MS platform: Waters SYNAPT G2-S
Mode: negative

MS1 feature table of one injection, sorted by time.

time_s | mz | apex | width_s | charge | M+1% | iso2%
17 | 428.900 | 4.3e2 | 15 | - | - | -
21 | 444.863 | 5.4e2 | 9 | - | - | -
27 | 195.912 | 4.4e2 | 19 | - | - | -
28 | 450.882 | 1.1e3 | 14 | 1 | 17 | -
28 | 366.930 | 4.6e2 | 11 | - | - | -
35 | 290.949 | 5.1e2 | 17 | - | - | -
38 | 184.877 | 1.9e3 | 4 | - | - | -
39 | 241.012 | 1.9e3 | 5 | - | - | -
39 | 333.058 | 1.8e3 | 4 | - | - | -
39 | 303.001 | 9.9e2 | 4 | - | - | -
39 | 358.007 | 7.9e2 | 4 | - | - | -
39 | 156.895 | 4.5e2 | 5 | - | - | -
40 | 300.049 | 3.8e3 | 4 | - | - | -
40 | 144.870 | 2.9e3 | 4 | - | - | -
40 | 146.867 | 2.8e3 | 4 | - | - | -
40 | 259.022 | 2.7e3 | 5 | - | - | -
40 | 259.008 | 1.7e3 | 5 | - | - | -
40 | 96.970 | 1.2e3 | 6 | - | - | -
40 | 177.845 | 1.0e3 | 5 | - | - | -
40 | 148.864 | 8.5e2 | 4 | - | - | -
40 | 280.988 | 7.8e2 | 5 | - | - | -
40 | 280.020 | 6.2e2 | 4 | - | - | -
40 | 258.038 | 5.4e2 | 4 | - | - | -
41 | 171.006 | 3.2e3 | 5 | - | - | -
41 | 289.033 | 1.2e3 | 4 | - | - | -
41 | 179.842 | 1.1e3 | 5 | - | - | -
41 | 211.001 | 9.9e2 | 5 | - | - | -
42 | 253.050 | 4.2e3 | 5 | - | - | -
42 | 78.959 | 1.8e3 | 7 | - | - | -
42 | 193.816 | 1.8e3 | 5 | - | - | -
42 | 152.996 | 1.7e3 | 5 | - | - | -
42 | 287.053 | 9.7e2 | 4 | - | - | -
42 | 140.012 | 8.3e2 | 7 | - | - | -
42 | 166.834 | 8.0e2 | 5 | - | - | -
42 | 198.808 | 7.7e2 | 5 | - | - | -
42 | 141.869 | 7.5e2 | 5 | - | - | -
42 | 242.033 | 6.5e2 | 5 | - | - | -
42 | 193.858 | 5.7e2 | 3 | - | - | -
42 | 167.013 | 5.3e2 | 5 | - | - | -
42 | 125.873 | 4.4e2 | 6 | - | - | -
43 | 419.997 | 4.1e3 | 4 | - | - | -
43 | 748.061 | 3.9e3 | 5 | - | - | -
43 | 227.023 | 3.8e3 | 5 | - | - | -
43 | 729.963 | 3.6e3 | 6 | - | - | -
43 | 475.958 | 3.4e3 | 4 | - | - | -
43 | 183.963 | 3.1e3 | 7 | - | - | -
43 | 433.974 | 3.0e3 | 6 | - | - | -
43 | 343.995 | 2.6e3 | 7 | - | - | -
43 | 249.022 | 2.6e3 | 4 | - | - | -
43 | 462.091 | 2.6e3 | 3 | - | - | -
43 | 87.009 | 2.1e3 | 5 | - | - | -
43 | 154.018 | 1.9e3 | 6 | - | - | -
43 | 106.981 | 1.8e3 | 6 | - | - | -
43 | 181.029 | 1.8e3 | 4 | - | - | -
43 | 279.026 | 1.7e3 | 6 | - | - | -
43 | 168.043 | 1.6e3 | 5 | - | - | -
43 | 477.955 | 1.5e3 | 4 | - | - | -
43 | 324.093 | 1.4e3 | 7 | - | - | -
43 | 328.962 | 1.1e3 | 6 | - | - | -
43 | 122.976 | 1.1e3 | 3 | - | - | -
43 | 170.046 | 1.0e3 | 6 | - | - | -
43 | 212.024 | 9.5e2 | 3 | - | - | -
43 | 211.040 | 6.0e2 | 5 | - | - | -
43 | 243.967 | 5.9e2 | 6 | - | - | -
44 | 132.030 | 3.5e3 | 5 | - | - | -
44 | 315.024 | 3.4e3 | 9 | - | - | -
44 | 131.083 | 3.3e3 | 4 | - | - | -
44 | 256.049 | 3.0e3 | 6 | - | - | -
44 | 127.051 | 2.8e3 | 5 | - | - | -
44 | 196.028 | 2.5e3 | 7 | - | - | -
44 | 377.085 | 2.4e3 | 5 | - | - | -
44 | 208.985 | 2.2e3 | 5 | - | - | -
44 | 466.123 | 2.1e3 | 5 | - | - | -
44 | 381.110 | 1.7e3 | 5 | - | - | -
44 | 240.018 | 1.7e3 | 5 | - | - | -
44 | 80.965 | 1.4e3 | 6 | - | - | -
44 | 119.035 | 1.2e3 | 6 | - | - | -
44 | 101.024 | 1.2e3 | 8 | - | - | -
44 | 75.009 | 1.2e3 | 5 | - | - | -
44 | 638.928 | 1.1e3 | 6 | - | - | -
44 | 274.104 | 1.1e3 | 5 | - | - | -
44 | 243.018 | 1.1e3 | 7 | - | - | -
44 | 235.039 | 9.5e2 | 10 | - | - | -
44 | 403.045 | 9.5e2 | 7 | - | - | -
44 | 185.057 | 8.9e2 | 7 | - | - | -
44 | 226.039 | 8.8e2 | 6 | - | - | -
44 | 491.931 | 8.6e2 | 6 | - | - | -
44 | 288.056 | 8.5e2 | 10 | - | - | -
44 | 301.011 | 6.1e2 | 6 | - | - | -
46 | 281.086 | 3.7e3 | 5 | - | - | -
46 | 290.088 | 2.2e3 | 6 | - | - | -
46 | 105.019 | 2.1e3 | 5 | - | - | -
46 | 302.052 | 1.9e3 | 5 | - | - | -
46 | 292.058 | 1.7e3 | 6 | - | - | -
46 | 379.085 | 1.7e3 | 7 | - | - | -
46 | 220.082 | 1.2e3 | 7 | - | - | -
46 | 265.047 | 1.0e3 | 9 | - | - | -
46 | 295.039 | 7.3e2 | 6 | - | - | -
46 | 208.029 | 6.2e2 | 6 | - | - | -
47 | 321.081 | 2.7e3 | 5 | - | - | -
47 | 182.046 | 1.8e3 | 3 | - | - | -
47 | 309.111 | 1.5e3 | 7 | - | - | -
47 | 129.019 | 1.4e3 | 6 | - | - | -
47 | 194.013 | 1.4e3 | 5 | - | - | -
47 | 124.991 | 1.2e3 | 6 | - | - | -
47 | 203.050 | 9.8e2 | 8 | - | - | -
47 | 202.072 | 9.4e2 | 5 | - | - | -
47 | 71.014 | 8.0e2 | 5 | - | - | -
47 | 142.999 | 7.4e2 | 4 | - | - | -
47 | 268.049 | 6.3e2 | 6 | - | - | -
48 | 305.070 | 4.0e3 | 4 | - | - | -
48 | 142.051 | 1.1e3 | 4 | - | - | -
48 | 172.061 | 9.2e2 | 6 | - | - | -
49 | 216.049 | 3.3e3 | 8 | - | - | -
49 | 280.041 | 2.9e3 | 4 | - | - | -
49 | 247.044 | 2.9e3 | 4 | - | - | -
49 | 146.983 | 2.7e3 | 6 | - | - | -
49 | 88.041 | 2.5e3 | 5 | - | - | -
49 | 118.051 | 1.9e3 | 8 | - | - | -
49 | 217.032 | 1.4e3 | 8 | - | - | -
49 | 104.035 | 1.1e3 | 4 | - | - | -
49 | 130.051 | 9.8e2 | 6 | - | - | -
49 | 137.036 | 5.4e2 | 9 | - | - | -
49 | 131.047 | 4.5e2 | 8 | - | - | -
50 | 404.999 | 3.1e3 | 3 | - | - | -
50 | 269.025 | 3.0e3 | 3 | - | - | -
50 | 215.053 | 2.5e3 | 5 | - | - | -
50 | 148.044 | 2.1e3 | 5 | - | - | -
50 | 111.020 | 1.5e3 | 12 | - | - | -
50 | 122.025 | 1.4e3 | 16 | - | - | -
51 | 154.062 | 4.3e3 | 9 | - | - | -
51 | 376.947 | 3.2e3 | 4 | - | - | -
51 | 308.960 | 3.1e3 | 4 | - | - | -
51 | 444.934 | 2.8e3 | 4 | - | - | -
51 | 198.050 | 2.8e3 | 4 | - | - | -
51 | 191.995 | 2.3e3 | 4 | - | - | -
51 | 116.072 | 2.2e3 | 9 | - | - | -
51 | 130.088 | 2.0e3 | 5 | - | - | -
51 | 216.031 | 1.9e3 | 10 | - | - | -
51 | 334.024 | 1.6e3 | 5 | - | - | -
51 | 327.969 | 1.5e3 | 3 | - | - | -
51 | 156.028 | 1.4e3 | 5 | - | - | -
51 | 198.074 | 1.3e3 | 4 | - | - | -
51 | 171.027 | 1.2e3 | 4 | - | - | -
51 | 392.921 | 1.1e3 | 5 | - | - | -
51 | 632.922 | 5.9e2 | 7 | - | - | -
52 | 428.960 | 3.0e3 | 4 | - | - | -
52 | 512.922 | 2.9e3 | 4 | - | - | -
52 | 184.059 | 2.3e3 | 9 | - | - | -
52 | 596.882 | 2.0e3 | 4 | - | - | -
52 | 528.895 | 1.9e3 | 4 | - | - | -
52 | 664.869 | 1.8e3 | 4 | - | - | -
52 | 580.909 | 1.8e3 | 5 | - | - | -
52 | 496.947 | 1.6e3 | 4 | - | - | -
52 | 320.034 | 1.3e3 | 7 | - | - | -
52 | 460.908 | 1.2e3 | 4 | - | - | -
52 | 648.895 | 1.2e3 | 4 | - | - | -
52 | 968.763 | 1.2e3 | 4 | - | - | -
52 | 680.843 | 1.2e3 | 4 | - | - | -
52 | 884.805 | 1.1e3 | 4 | - | - | -
52 | 800.845 | 1.1e3 | 7 | - | - | -
52 | 748.829 | 1.1e3 | 5 | - | - | -
52 | 732.857 | 1.1e3 | 5 | - | - | -
52 | 564.935 | 1.0e3 | 4 | - | - | -
52 | 612.857 | 1.0e3 | 4 | - | - | -
52 | 544.871 | 9.4e2 | 4 | - | - | -
52 | 868.829 | 8.9e2 | 4 | - | - | -
52 | 306.919 | 7.8e2 | 9 | - | - | -
52 | 716.882 | 7.8e2 | 7 | - | - | -
52 | 240.973 | 7.6e2 | 7 | - | - | -
52 | 252.046 | 6.9e2 | 5 | - | - | -
52 | 380.005 | 6.1e2 | 4 | - | - | -
52 | 254.927 | 5.0e2 | 9 | - | - | -
52 | 1048.733 | 4.7e2 | 4 | - | - | -
53 | 348.895 | 3.5e3 | 7 | - | - | -
53 | 652.791 | 1.7e3 | 6 | - | - | -
53 | 804.739 | 1.5e3 | 6 | - | - | -
53 | 145.098 | 1.3e3 | 8 | - | - | -
53 | 432.856 | 1.2e3 | 5 | - | - | -
53 | 808.831 | 1.2e3 | 6 | - | - | -
53 | 128.959 | 1.2e3 | 5 | - | - | -
53 | 1052.722 | 1.1e3 | 4 | - | - | -
53 | 900.777 | 1.1e3 | 5 | - | - | -
53 | 213.086 | 1.1e3 | 5 | - | - | -
53 | 916.754 | 1.1e3 | 6 | - | - | -
53 | 1036.748 | 1.0e3 | 4 | - | - | -
53 | 1028.765 | 9.6e2 | 6 | - | - | -
53 | 190.013 | 9.6e2 | 13 | - | - | -
53 | 388.021 | 9.5e2 | 5 | - | - | -
53 | 966.722 | 9.1e2 | 6 | - | - | -
53 | 806.737 | 8.9e2 | 4 | - | - | -
53 | 858.760 | 8.5e2 | 6 | - | - | -
53 | 312.019 | 8.1e2 | 7 | - | - | -
53 | 502.843 | 8.0e2 | 4 | - | - | -
53 | 848.763 | 7.6e2 | 4 | - | - | -
53 | 764.803 | 6.8e2 | 4 | - | - | -
53 | 926.738 | 6.4e2 | 6 | - | - | -
53 | 1172.731 | 6.1e2 | 4 | - | - | -
53 | 926.787 | 5.8e2 | 4 | - | - | -
53 | 290.948 | 5.7e2 | 4 | - | - | -
53 | 395.978 | 5.2e2 | 8 | - | - | -
53 | 610.816 | 4.7e2 | 5 | - | - | -
53 | 442.894 | 4.2e2 | 7 | - | - | -
54 | 636.818 | 4.1e3 | 6 | - | - | -
54 | 688.830 | 4.0e3 | 6 | - | - | -
54 | 840.777 | 3.8e3 | 6 | 1 | 17 | -
54 | 772.791 | 3.8e3 | 6 | 1 | 19 | 33
54 | 704.804 | 3.8e3 | 6 | - | - | -
54 | 520.909 | 3.7e3 | 6 | - | - | -
54 | 856.753 | 3.5e3 | 6 | - | - | -
54 | 756.817 | 3.5e3 | 6 | - | - | -
54 | 568.831 | 3.3e3 | 7 | - | - | -
54 | 788.766 | 3.2e3 | 6 | - | - | -
54 | 824.805 | 2.9e3 | 6 | 1 | 26 | 22
54 | 908.765 | 2.6e3 | 6 | 1 | 31 | -
54 | 924.739 | 2.5e3 | 6 | - | - | -
54 | 1060.712 | 2.5e3 | 5 | - | - | -
54 | 976.753 | 2.4e3 | 5 | - | - | -
54 | 500.844 | 2.4e3 | 6 | - | - | -
54 | 672.857 | 2.3e3 | 6 | - | - | -
54 | 720.778 | 2.2e3 | 6 | - | - | -
54 | 1076.686 | 2.1e3 | 5 | - | - | -
54 | 588.896 | 2.1e3 | 8 | - | - | -
54 | 1128.698 | 2.0e3 | 5 | 1 | 37 | -
54 | 1008.702 | 1.9e3 | 4 | - | - | -
54 | 196.947 | 1.8e3 | 7 | - | - | -
54 | 872.725 | 1.7e3 | 6 | - | - | -
54 | 740.844 | 1.7e3 | 6 | - | - | -
54 | 280.908 | 1.6e3 | 6 | - | - | -
54 | 892.792 | 1.6e3 | 6 | - | - | -
54 | 1044.742 | 1.6e3 | 6 | - | - | -
54 | 960.778 | 1.5e3 | 6 | - | - | -
54 | 1160.647 | 1.2e3 | 5 | - | - | -
54 | 1024.674 | 1.2e3 | 4 | - | - | -
54 | 554.855 | 1.2e3 | 6 | - | - | -
54 | 176.044 | 1.1e3 | 7 | - | - | -
54 | 622.841 | 1.1e3 | 6 | - | - | -
54 | 790.763 | 1.1e3 | 6 | - | - | -
54 | 244.031 | 1.1e3 | 7 | - | - | -
54 | 638.817 | 1.1e3 | 8 | - | - | -
54 | 1034.706 | 9.9e2 | 5 | - | - | -
54 | 266.933 | 9.5e2 | 6 | - | - | -
54 | 1180.710 | 9.3e2 | 5 | - | - | -
54 | 1162.699 | 9.0e2 | 4 | - | - | -
54 | 1120.711 | 9.0e2 | 5 | - | - | -
54 | 942.758 | 8.8e2 | 5 | - | - | -
54 | 1096.751 | 8.6e2 | 6 | - | - | -
54 | 950.747 | 8.6e2 | 5 | - | - | -
54 | 888.701 | 8.4e2 | 6 | - | - | -
54 | 993.727 | 8.1e2 | 6 | - | - | -
54 | 736.752 | 8.0e2 | 4 | - | - | -
54 | 722.779 | 8.0e2 | 4 | - | - | -
54 | 656.884 | 7.8e2 | 7 | - | - | -
54 | 978.751 | 7.8e2 | 6 | - | - | -
54 | 1062.711 | 7.7e2 | 5 | - | - | -
54 | 173.104 | 7.6e2 | 8 | - | - | -
54 | 876.817 | 7.6e2 | 6 | - | - | -
54 | 262.976 | 6.5e2 | 4 | - | - | -
54 | 1145.676 | 6.3e2 | 5 | - | - | -
54 | 1171.680 | 5.3e2 | 5 | - | - | -
54 | 364.869 | 4.4e2 | 4 | - | - | -
55 | 1196.689 | 1.5e3 | 6 | - | - | -
55 | 238.931 | 8.5e2 | 10 | - | - | -
55 | 690.830 | 7.0e2 | 6 | - | - | -
55 | 241.092 | 6.7e2 | 9 | - | - | -
55 | 222.050 | 5.5e2 | 7 | - | - | -
55 | 898.733 | 5.2e2 | 6 | - | - | -
57 | 242.943 | 1.9e3 | 4 | - | - | -
57 | 378.917 | 1.3e3 | 4 | - | - | -
57 | 310.931 | 1.2e3 | 4 | - | - | -
57 | 190.929 | 8.0e2 | 5 | - | - | -
57 | 102.957 | 7.7e2 | 11 | - | - | -
58 | 218.983 | 8.5e2 | 8 | - | - | -
59 | 222.984 | 6.3e2 | 5 | - | - | -
59 | 271.005 | 5.0e2 | 6 | - | - | -
59 | 184.877 | 4.6e2 | 5 | - | - | -
59 | 146.045 | 4.5e2 | 5 | - | - | -
59 | 194.906 | 4.2e2 | 5 | - | - | -
60 | 282.958 | 6.2e2 | 5 | - | - | -
60 | 203.019 | 5.0e2 | 8 | - | - | -
60 | 199.038 | 4.5e2 | 5 | - | - | -
60 | 214.972 | 4.3e2 | 6 | - | - | -
60 | 240.996 | 4.2e2 | 5 | - | - | -
61 | 140.978 | 7.0e2 | 4 | - | - | -
61 | 243.880 | 5.9e2 | 4 | - | - | -
61 | 339.868 | 4.7e2 | 4 | - | - | -
62 | 343.994 | 5.9e2 | 13 | - | - | -
62 | 192.990 | 4.7e2 | 10 | - | - | -
63 | 210.008 | 3.8e3 | 3 | - | - | -
63 | 236.021 | 1.5e3 | 7 | - | - | -
63 | 180.033 | 9.7e2 | 3 | - | - | -
63 | 323.055 | 7.6e2 | 4 | - | - | -
63 | 269.026 | 6.5e2 | 7 | - | - | -
63 | 146.983 | 5.0e2 | 14 | - | - | -
63 | 242.077 | 4.8e2 | 12 | - | - | -
64 | 330.047 | 2.6e3 | 6 | - | - | -
64 | 293.052 | 2.1e3 | 4 | - | - | -
64 | 231.968 | 1.9e3 | 3 | - | - | -
64 | 252.099 | 1.1e3 | 4 | - | - | -
64 | 133.015 | 1.1e3 | 11 | - | - | -
64 | 185.994 | 9.9e2 | 3 | - | - | -
64 | 282.028 | 8.2e2 | 8 | - | - | -
64 | 279.097 | 8.1e2 | 3 | - | - | -
64 | 115.004 | 7.8e2 | 6 | - | - | -
64 | 174.041 | 7.7e2 | 3 | - | - | -
64 | 260.023 | 7.6e2 | 8 | - | - | -
64 | 554.121 | 6.5e2 | 6 | - | - | -
64 | 299.067 | 6.4e2 | 3 | - | - | -
64 | 216.051 | 6.3e2 | 3 | - | - | -
64 | 308.037 | 5.1e2 | 7 | - | - | -
65 | 309.046 | 3.7e3 | 5 | - | - | -
65 | 260.058 | 2.0e3 | 7 | - | - | -
65 | 206.997 | 1.1e3 | 6 | - | - | -
65 | 227.017 | 8.6e2 | 6 | - | - | -
65 | 188.986 | 6.9e2 | 9 | - | - | -
65 | 333.094 | 6.2e2 | 8 | - | - | -
65 | 270.978 | 5.3e2 | 5 | - | - | -
65 | 306.065 | 5.2e2 | 9 | - | - | -
66 | 611.143 | 2.8e3 | 6 | 1 | 29 | 13
66 | 322.058 | 1.3e3 | 4 | - | - | -
66 | 633.125 | 1.3e3 | 7 | - | - | -
66 | 398.045 | 1.2e3 | 5 | - | - | -
66 | 353.010 | 1.1e3 | 6 | - | - | -
66 | 298.023 | 8.9e2 | 8 | - | - | -
66 | 397.035 | 8.6e2 | 6 | - | - | -
66 | 655.108 | 8.4e2 | 8 | - | - | -
66 | 441.088 | 7.0e2 | 6 | - | - | -
66 | 208.985 | 7.0e2 | 8 | - | - | -
66 | 342.982 | 6.3e2 | 4 | - | - | -
66 | 188.057 | 5.9e2 | 4 | - | - | -
66 | 173.008 | 4.4e2 | 9 | - | - | -
68 | 277.054 | 1.6e3 | 5 | - | - | -
68 | 677.088 | 7.6e2 | 11 | - | - | -
68 | 304.101 | 5.9e2 | 4 | - | - | -
68 | 367.025 | 4.7e2 | 6 | - | - | -
69 | 299.136 | 4.2e2 | 5 | - | - | -
70 | 215.054 | 3.5e3 | 14 | 1 | 12 | -
70 | 134.047 | 1.9e3 | 6 | - | - | -
70 | 355.076 | 5.9e2 | 7 | - | - | -
71 | 110.025 | 2.1e3 | 6 | - | - | -
71 | 333.031 | 1.7e3 | 5 | - | - | -
71 | 152.035 | 1.2e3 | 4 | - | - | -
71 | 311.050 | 1.2e3 | 4 | - | - | -
71 | 369.091 | 9.9e2 | 5 | - | - | -
71 | 401.019 | 9.2e2 | 5 | - | - | -
71 | 279.037 | 8.2e2 | 10 | - | - | -
71 | 140.036 | 7.1e2 | 7 | - | - | -
71 | 396.138 | 7.0e2 | 4 | - | - | -
71 | 254.066 | 6.9e2 | 9 | - | - | -
71 | 468.099 | 6.4e2 | 7 | - | - | -
71 | 261.060 | 5.7e2 | 14 | - | - | -
71 | 250.038 | 4.8e2 | 7 | - | - | -
72 | 327.063 | 5.8e2 | 7 | - | - | -
73 | 490.083 | 4.3e2 | 7 | - | - | -
73 | 396.065 | 4.2e2 | 7 | - | - | -
74 | 202.049 | 4.2e3 | 5 | - | - | -
74 | 306.096 | 4.1e3 | 6 | 1 | 18 | 8
74 | 333.143 | 3.8e3 | 5 | 1 | 25 | -
74 | 248.054 | 2.8e3 | 8 | 1 | 14 | -
74 | 405.103 | 2.5e3 | 4 | 1 | 15 | -
74 | 383.122 | 2.4e3 | 4 | - | - | -
74 | 292.080 | 1.8e3 | 11 | - | - | -
74 | 163.040 | 1.7e3 | 6 | - | - | -
74 | 238.025 | 1.2e3 | 5 | - | - | -
74 | 427.086 | 1.1e3 | 3 | - | - | -
74 | 119.050 | 7.5e2 | 8 | - | - | -
74 | 338.024 | 7.4e2 | 9 | - | - | -
74 | 459.171 | 7.0e2 | 3 | - | - | -
74 | 423.111 | 6.7e2 | 5 | - | - | -
74 | 382.049 | 6.0e2 | 5 | - | - | -
74 | 491.099 | 5.8e2 | 6 | - | - | -
74 | 470.127 | 5.8e2 | 5 | - | - | -
74 | 401.129 | 5.4e2 | 8 | - | - | -
74 | 360.015 | 5.2e2 | 6 | - | - | -
74 | 328.076 | 5.0e2 | 7 | - | - | -
75 | 270.036 | 1.0e3 | 8 | - | - | -
75 | 355.125 | 7.2e2 | 7 | - | - | -
75 | 310.025 | 4.7e2 | 7 | - | - | -
75 | 527.159 | 4.3e2 | 4 | - | - | -
76 | 242.101 | 3.5e3 | 15 | 1 | 12 | -
76 | 283.127 | 1.1e3 | 6 | - | - | -
76 | 256.080 | 7.9e2 | 4 | - | - | -
76 | 204.980 | 5.0e2 | 8 | - | - | -
76 | 279.993 | 4.4e2 | 16 | - | - | -
77 | 130.051 | 8.8e2 | 5 | - | - | -
77 | 117.019 | 6.1e2 | 5 | - | - | -
77 | 265.031 | 5.1e2 | 4 | - | - | -
77 | 281.112 | 4.3e2 | 14 | - | - | -
77 | 498.211 | 4.2e2 | 7 | - | - | -
79 | 194.049 | 1.1e3 | 7 | - | - | -
79 | 446.194 | 5.7e2 | 8 | - | - | -
80 | 328.030 | 4.6e2 | 10 | - | - | -
81 | 343.994 | 4.6e2 | 9 | - | - | -
82 | 630.254 | 5.2e2 | 11 | - | - | -
82 | 562.270 | 4.6e2 | 14 | - | - | -
83 | 545.166 | 1.0e3 | 11 | - | - | -
83 | 460.079 | 8.9e2 | 7 | 1 | 39 | -
83 | 160.999 | 6.9e2 | 9 | - | - | -
83 | 382.146 | 5.5e2 | 8 | - | - | -
83 | 471.163 | 5.1e2 | 9 | - | - | -
